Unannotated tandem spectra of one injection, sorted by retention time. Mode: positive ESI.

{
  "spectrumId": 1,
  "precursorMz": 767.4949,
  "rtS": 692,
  "mz": [226.951,284.171,443.259,465.259,498.900,634.871,736.629,763.515,764.513,764.620,765.492,765.533,765.584,767.490],
  "abundance": [50,20,24,45,24,23,29,20,41,27,26,58,26,100]
}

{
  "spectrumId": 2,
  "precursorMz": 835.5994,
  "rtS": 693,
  "mz": [207.161,226.953,430.922,494.572,499.399,566.892,702.875,771.496,800.964,831.539,831.631,832.652,833.640,835.590],
  "abundance": [6,19,10,10,7,7,9,7,7,7,9,7,8,100]
}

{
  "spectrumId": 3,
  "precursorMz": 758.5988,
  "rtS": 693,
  "mz": [474.375,494.555,501.286,503.365,547.317,667.419,737.619,754.530,754.581,755.505,755.576,755.610,756.505,758.592],
  "abundance": [19,14,16,15,15,21,15,14,14,45,20,17,25,100]
}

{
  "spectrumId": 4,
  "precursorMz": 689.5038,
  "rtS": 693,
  "mz": [141.055,226.952,391.240,443.276,444.280,461.290,671.482,672.481,674.486,685.459,687.393,687.482,687.635,689.498],
  "abundance": [1,1,2,2,1,2,7,3,1,1,1,5,1,100]
}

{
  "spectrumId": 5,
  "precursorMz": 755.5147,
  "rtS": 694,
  "mz": [236.146,419.275,474.386,514.378,585.367,586.382,667.421,668.425,736.604,739.510,752.594,753.503,753.605,755.505],
  "abundance": [15,18,31,29,21,18,45,25,23,20,51,18,28,100]
}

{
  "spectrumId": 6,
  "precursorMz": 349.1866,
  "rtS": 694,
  "mz": [235.255,289.158,327.083,346.276,347.165,347.253,347.350,349.184],
  "abundance": [7,7,10,8,15,9,6,100]
}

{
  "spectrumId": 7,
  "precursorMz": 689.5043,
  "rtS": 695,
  "mz": [141.054,163.037,214.155,226.954,391.247,419.262,443.276,461.290,671.485,672.488,673.495,686.448,687.481,689.496],
  "abundance": [1,2,1,2,2,1,2,2,11,4,2,2,7,100]
}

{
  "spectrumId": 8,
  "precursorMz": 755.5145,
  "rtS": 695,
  "mz": [226.956,236.149,394.337,474.374,514.369,585.378,667.411,668.415,669.428,736.617,737.495,752.602,753.603,755.506],
  "abundance": [15,14,15,33,14,23,22,31,22,23,21,44,39,100]
}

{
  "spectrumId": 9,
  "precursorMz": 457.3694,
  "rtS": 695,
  "mz": [154.058,165.095,165.129,181.047,226.192,226.992,290.218,295.135,304.901,393.211,454.334,455.308,455.354,455.506],
  "abundance": [36,41,45,36,37,46,44,40,40,45,86,100,55,51]
}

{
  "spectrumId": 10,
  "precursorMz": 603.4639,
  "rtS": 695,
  "mz": [158.970,164.921,226.944,239.157,265.961,369.786,429.323,546.687,600.495,601.360,601.445,601.535,601.931,603.455],
  "abundance": [14,21,14,9,13,9,9,9,9,12,19,11,9,100]
}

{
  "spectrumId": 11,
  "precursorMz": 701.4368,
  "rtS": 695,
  "mz": [158.960,226.951,236.147,294.942,362.925,430.911,498.907,697.571,698.491,698.981,699.399,699.480,699.546,701.428],
  "abundance": [16,29,13,12,14,38,9,10,36,25,14,40,15,100]
}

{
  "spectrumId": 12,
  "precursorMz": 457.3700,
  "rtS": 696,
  "mz": [108.107,129.089,152.190,320.947,336.933,359.887,369.442,413.373,415.356,418.508,453.401,454.448,455.422,455.512],
  "abundance": [11,12,12,15,14,11,12,11,18,12,13,25,100,14]
}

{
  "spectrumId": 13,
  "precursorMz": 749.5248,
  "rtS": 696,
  "mz": [214.187,301.280,311.331,413.340,441.364,474.490,495.411,514.500,623.512,683.606,735.662,746.748,747.032,747.716],
  "abundance": [19,24,23,19,31,31,100,35,22,29,19,19,56,25]
}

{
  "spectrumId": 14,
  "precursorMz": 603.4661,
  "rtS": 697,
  "mz": [186.164,187.107,227.005,279.853,284.357,309.313,429.315,442.446,457.468,503.695,526.850,549.288,590.856,601.585],
  "abundance": [92,88,73,78,73,81,73,81,100,77,75,75,81,100]
}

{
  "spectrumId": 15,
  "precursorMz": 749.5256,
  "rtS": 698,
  "mz": [227.237,317.281,494.809,495.527,496.536,514.620,683.769,709.722,735.840,747.210,747.782,747.878,747.900,747.925],
  "abundance": [44,44,53,100,45,80,67,53,62,73,76,70,50,50]
}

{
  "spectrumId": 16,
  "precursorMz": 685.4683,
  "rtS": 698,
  "mz": [163.115,319.380,369.436,391.435,392.433,409.444,443.479,459.492,460.501,461.505,671.810,682.888,683.768,683.892],
  "abundance": [28,34,14,29,14,25,15,63,27,15,37,38,100,51]
}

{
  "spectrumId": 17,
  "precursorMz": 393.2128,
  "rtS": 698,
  "mz": [150.198,151.175,159.037,159.987,176.040,226.200,227.067,257.849,259.200,306.318,345.306,352.987,390.471,391.376],
  "abundance": [49,68,46,53,51,62,100,57,46,53,47,58,75,62]
}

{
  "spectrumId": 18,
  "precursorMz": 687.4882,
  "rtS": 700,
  "mz": [319.378,320.376,391.433,409.451,438.505,459.492,460.500,671.813,683.765,683.888,684.768,684.917,685.789,685.889],
  "abundance": [31,19,42,17,21,53,26,20,23,23,48,28,100,23]
}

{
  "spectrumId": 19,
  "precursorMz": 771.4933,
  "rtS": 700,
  "mz": [159.041,227.060,263.316,274.295,319.380,363.099,431.120,499.149,567.143,567.176,635.180,687.840,709.817,768.995],
  "abundance": [43,100,17,19,18,43,29,58,20,26,24,30,20,28]
}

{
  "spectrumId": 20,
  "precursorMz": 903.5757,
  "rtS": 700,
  "mz": [159.045,222.042,227.059,356.349,363.099,547.529,550.523,591.549,619.868,687.821,771.223,886.969,902.005,902.049],
  "abundance": [35,32,100,30,57,60,31,32,31,32,43,37,51,33]
}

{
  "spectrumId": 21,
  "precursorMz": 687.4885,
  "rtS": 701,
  "mz": [107.060,159.047,319.379,320.382,373.413,391.437,459.493,460.499,603.747,683.765,683.897,684.771,685.781,685.896],
  "abundance": [17,18,99,19,22,57,100,34,25,43,21,31,69,18]
}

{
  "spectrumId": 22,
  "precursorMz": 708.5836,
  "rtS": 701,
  "mz": [131.077,187.124,236.262,257.307,341.370,413.427,437.501,459.495,481.492,483.507,705.803,705.883,706.836,706.905],
  "abundance": [46,51,75,46,94,100,48,38,75,43,93,38,49,97]
}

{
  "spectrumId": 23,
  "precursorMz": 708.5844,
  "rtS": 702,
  "mz": [144.173,227.058,236.263,273.313,416.506,482.493,496.600,663.775,665.824,704.750,705.816,706.640,706.837,706.903],
  "abundance": [15,19,23,13,18,15,16,18,17,13,41,19,29,100]
}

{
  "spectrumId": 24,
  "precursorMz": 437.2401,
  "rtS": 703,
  "mz": [147.060,166.072,184.978,217.190,227.057,246.955,371.348,423.478,434.450,434.487,435.386,435.415,435.456,435.499],
  "abundance": [99,64,51,64,45,58,62,61,55,49,52,61,62,100]
}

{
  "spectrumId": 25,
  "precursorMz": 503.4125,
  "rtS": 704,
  "mz": [115.106,184.941,197.191,227.003,266.024,372.106,388.940,437.339,459.329,500.557,501.450,501.494,501.525,503.406],
  "abundance": [31,56,32,34,31,31,31,89,60,39,100,50,37,45]
}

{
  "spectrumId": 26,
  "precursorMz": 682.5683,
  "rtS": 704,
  "mz": [159.006,173.139,190.178,199.153,252.933,343.357,361.244,405.302,406.301,425.397,434.344,459.382,478.410,524.691],
  "abundance": [88,78,77,94,80,82,78,89,83,80,98,100,85,85]
}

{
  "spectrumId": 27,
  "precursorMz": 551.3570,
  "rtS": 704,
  "mz": [122.125,156.117,218.112,227.260,236.161,273.204,311.384,426.325,481.368,506.486,511.385,549.461,549.499,549.560],
  "abundance": [51,52,51,59,49,57,50,48,72,55,48,71,70,100]
}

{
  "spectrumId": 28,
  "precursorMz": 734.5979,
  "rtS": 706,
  "mz": [226.950,291.226,430.921,461.235,498.895,561.337,562.338,664.451,731.506,731.550,732.501,732.567,732.994,734.590],
  "abundance": [24,15,30,12,13,17,12,23,24,16,21,46,21,100]
}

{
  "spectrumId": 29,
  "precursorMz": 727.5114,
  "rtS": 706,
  "mz": [151.083,561.340,603.384,627.494,641.471,660.784,685.434,686.435,687.441,688.450,724.554,724.614,725.496,725.680],
  "abundance": [2,6,2,4,2,2,100,52,9,5,2,2,3,2]
}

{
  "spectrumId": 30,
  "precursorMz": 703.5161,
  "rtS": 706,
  "mz": [158.963,226.951,430.912,439.205,495.266,551.327,601.484,663.455,699.490,700.413,701.398,701.494,701.544,703.509],
  "abundance": [50,59,49,31,100,42,21,62,22,29,41,19,22,70]
}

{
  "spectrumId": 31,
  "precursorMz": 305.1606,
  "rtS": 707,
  "mz": [60.022,169.987,229.844,303.107,303.139,303.217,305.158],
  "abundance": [6,4,4,4,11,5,100]
}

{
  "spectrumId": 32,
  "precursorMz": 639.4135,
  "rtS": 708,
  "mz": [186.092,221.920,238.265,265.966,308.249,502.954,507.369,569.315,569.361,635.708,636.402,636.796,637.403,639.405],
  "abundance": [9,7,11,7,8,7,8,24,8,8,7,7,7,100]
}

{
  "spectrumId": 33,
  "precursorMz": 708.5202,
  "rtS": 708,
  "mz": [439.203,440.207,495.267,496.270,551.331,552.334,553.336,607.391,608.395,663.457,664.460,665.462,666.469,708.516],
  "abundance": [10,4,48,14,20,6,2,13,5,86,43,9,2,100]
}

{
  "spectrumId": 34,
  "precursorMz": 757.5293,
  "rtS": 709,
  "mz": [419.276,474.380,491.305,669.440,685.440,686.438,687.440,739.502,754.507,754.621,755.017,755.469,755.513,755.610],
  "abundance": [45,40,52,56,83,97,57,38,63,56,100,53,84,45]
}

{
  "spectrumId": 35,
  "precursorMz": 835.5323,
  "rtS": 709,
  "mz": [173.079,174.081,217.103,226.953,362.924,498.894,566.892,643.464,685.430,702.877,770.854,831.675,832.627,833.623],
  "abundance": [100,10,5,20,6,5,8,5,8,5,6,6,4,5]
}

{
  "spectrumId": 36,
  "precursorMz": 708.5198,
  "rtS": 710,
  "mz": [383.140,439.204,440.208,495.268,496.269,497.270,551.331,552.334,607.392,608.398,663.455,664.458,665.462,708.514],
  "abundance": [5,25,8,100,33,6,57,17,13,8,58,35,8,83]
}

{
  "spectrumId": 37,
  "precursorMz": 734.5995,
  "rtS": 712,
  "mz": [158.963,226.948,362.928,430.917,446.349,495.267,496.270,551.334,663.453,664.447,720.589,732.501,732.997,734.593],
  "abundance": [12,26,11,29,14,17,16,13,15,22,12,27,46,100]
}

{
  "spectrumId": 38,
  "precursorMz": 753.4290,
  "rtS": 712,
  "mz": [94.065,226.952,272.724,394.323,419.275,474.378,491.290,653.509,685.433,686.438,687.442,688.446,739.511,751.483],
  "abundance": [15,10,9,17,10,15,11,9,100,52,12,9,20,9]
}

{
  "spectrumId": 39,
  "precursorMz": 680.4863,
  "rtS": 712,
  "mz": [363.169,439.204,440.211,495.262,496.272,551.326,552.333,607.391,663.453,664.454,665.464,677.450,678.455,678.505],
  "abundance": [11,29,9,100,16,41,21,17,95,26,18,10,11,9]
}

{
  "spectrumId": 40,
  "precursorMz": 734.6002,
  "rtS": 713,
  "mz": [158.968,226.945,430.914,446.347,460.395,551.320,663.450,664.453,720.489,731.493,732.434,732.505,732.574,733.005],
  "abundance": [86,75,36,38,37,59,37,37,42,78,56,78,100,100]
}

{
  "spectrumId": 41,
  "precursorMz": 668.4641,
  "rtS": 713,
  "mz": [107.011,226.946,257.076,327.904,362.928,369.257,391.249,430.906,496.266,609.396,664.461,665.465,666.448,668.457],
  "abundance": [15,21,17,14,30,14,25,14,15,16,25,18,23,100]
}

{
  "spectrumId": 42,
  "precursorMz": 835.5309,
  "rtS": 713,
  "mz": [56.899,173.078,175.086,177.140,184.070,226.950,291.117,362.927,430.920,566.889,702.869,703.892,833.472,833.541],
  "abundance": [7,100,10,7,8,20,7,10,13,11,7,8,7,10]
}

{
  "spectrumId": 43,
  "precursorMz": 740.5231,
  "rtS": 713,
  "mz": [226.947,265.961,372.160,465.248,466.276,483.268,710.488,721.498,722.499,723.489,736.541,737.498,738.498,738.598],
  "abundance": [49,35,35,39,41,44,52,83,56,42,53,100,96,40]
}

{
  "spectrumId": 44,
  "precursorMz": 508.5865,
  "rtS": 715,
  "mz": [111.040,135.116,200.946,226.954,252.271,383.407,421.212,464.433,469.324,492.497,494.526,506.407,506.567,508.579],
  "abundance": [9,11,10,14,8,8,12,9,15,9,10,8,12,100]
}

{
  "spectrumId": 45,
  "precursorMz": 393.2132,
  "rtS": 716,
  "mz": [90.979,129.991,141.049,158.961,170.122,189.159,255.932,349.226,360.250,390.256,390.383,391.210,391.249,393.209],
  "abundance": [6,10,7,7,8,7,6,7,7,8,8,13,9,100]
}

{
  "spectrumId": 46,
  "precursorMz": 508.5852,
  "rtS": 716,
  "mz": [137.064,142.065,232.977,270.313,271.158,284.090,307.146,353.172,439.153,478.434,500.354,505.263,505.358,508.580],
  "abundance": [9,10,9,10,9,10,9,10,10,13,10,9,9,100]
}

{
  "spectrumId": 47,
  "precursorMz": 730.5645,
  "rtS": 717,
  "mz": [226.951,494.557,599.468,627.494,628.492,664.461,685.432,686.437,687.439,688.447,727.464,728.003,728.464,729.006],
  "abundance": [22,11,12,17,12,15,100,75,26,19,49,53,25,12]
}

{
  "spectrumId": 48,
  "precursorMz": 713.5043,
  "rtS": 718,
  "mz": [317.203,419.271,457.254,458.256,495.267,496.258,644.429,664.456,709.513,709.580,710.517,710.580,711.428,711.553],
  "abundance": [89,46,63,33,49,41,44,69,51,100,45,61,47,33]
}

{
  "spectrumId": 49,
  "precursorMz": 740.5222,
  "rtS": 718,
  "mz": [105.003,226.950,280.139,441.251,469.927,628.287,709.508,721.500,722.496,725.626,736.602,737.499,738.501,738.573],
  "abundance": [33,62,33,34,43,34,34,100,55,43,33,71,36,33]
}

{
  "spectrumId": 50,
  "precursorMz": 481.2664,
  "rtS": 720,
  "mz": [141.127,158.962,226.249,232.197,239.117,265.969,275.161,367.115,384.350,384.690,433.074,441.300,478.272,481.262],
  "abundance": [8,8,8,10,9,8,7,7,7,9,7,11,9,100]
}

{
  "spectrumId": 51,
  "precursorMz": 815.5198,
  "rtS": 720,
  "mz": [226.951,384.140,534.125,583.234,585.264,692.872,750.967,811.454,811.640,811.789,812.467,812.632,813.464,813.641],
  "abundance": [32,25,25,31,31,24,24,100,27,27,38,28,44,31]
}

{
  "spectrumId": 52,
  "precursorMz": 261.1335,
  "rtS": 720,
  "mz": [91.984,117.059,139.834,177.129,236.269,242.759,243.085,243.113,259.081,259.116,259.150,259.216,259.282,261.131],
  "abundance": [2,1,1,1,1,1,1,1,2,4,5,1,1,100]
}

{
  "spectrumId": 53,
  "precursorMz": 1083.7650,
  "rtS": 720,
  "mz": [115.074,226.946,264.743,419.270,436.224,469.922,508.139,619.354,811.485,1079.777,1079.822,1080.779,1081.789,1083.751],
  "abundance": [6,6,6,6,5,9,5,6,8,6,7,7,7,100]
}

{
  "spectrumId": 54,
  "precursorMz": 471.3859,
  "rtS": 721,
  "mz": [156.070,229.135,233.746,265.968,337.144,337.930,369.223,369.280,393.034,464.116,465.768,468.297,468.792,469.258],
  "abundance": [31,45,54,100,40,36,32,33,43,31,39,42,35,40]
}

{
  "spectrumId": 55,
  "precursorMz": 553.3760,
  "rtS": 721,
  "mz": [199.096,254.281,255.282,265.956,266.287,282.314,302.216,346.908,550.591,551.352,551.435,551.625,551.825,553.370],
  "abundance": [9,14,10,10,10,18,13,10,15,100,10,26,15,52]
}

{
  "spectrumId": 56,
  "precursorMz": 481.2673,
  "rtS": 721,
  "mz": [137.129,256.305,282.907,324.331,386.363,395.132,419.319,421.372,435.381,441.295,462.796,478.301,479.239,479.531],
  "abundance": [63,67,77,78,74,59,74,59,59,85,100,60,70,68]
}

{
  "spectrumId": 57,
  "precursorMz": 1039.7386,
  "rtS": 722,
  "mz": [217.105,226.953,283.259,294.948,362.931,430.910,448.236,837.483,906.851,941.807,1003.944,1022.608,1034.795,1039.726],
  "abundance": [3,7,4,4,7,3,3,4,4,4,3,3,3,100]
}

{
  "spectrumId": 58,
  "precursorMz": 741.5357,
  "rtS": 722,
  "mz": [158.965,226.948,380.314,397.296,419.269,441.338,469.927,723.513,724.533,725.519,737.497,738.502,739.508,741.527],
  "abundance": [19,13,20,13,23,15,15,42,19,19,25,15,32,100]
}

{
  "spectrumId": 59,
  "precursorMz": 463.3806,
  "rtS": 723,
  "mz": [80.961,120.985,158.964,226.954,227.958,242.288,263.111,365.729,391.206,393.208,394.211,461.214,461.401,463.376],
  "abundance": [11,11,17,26,11,16,11,10,9,44,9,8,12,100]
}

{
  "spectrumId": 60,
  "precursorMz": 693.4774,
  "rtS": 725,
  "mz": [163.039,175.151,226.947,369.271,391.242,465.255,466.275,533.303,689.457,690.489,690.551,690.780,691.468,693.472],
  "abundance": [6,4,6,5,7,4,4,4,4,4,4,4,9,100]
}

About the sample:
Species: Cyanobacteria
Instrument: maXis
Preparation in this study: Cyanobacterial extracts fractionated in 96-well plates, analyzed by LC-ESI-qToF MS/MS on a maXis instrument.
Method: LC-ESI-qToF MS/MS, maXis
Title: Cyanobacteria
MassIVE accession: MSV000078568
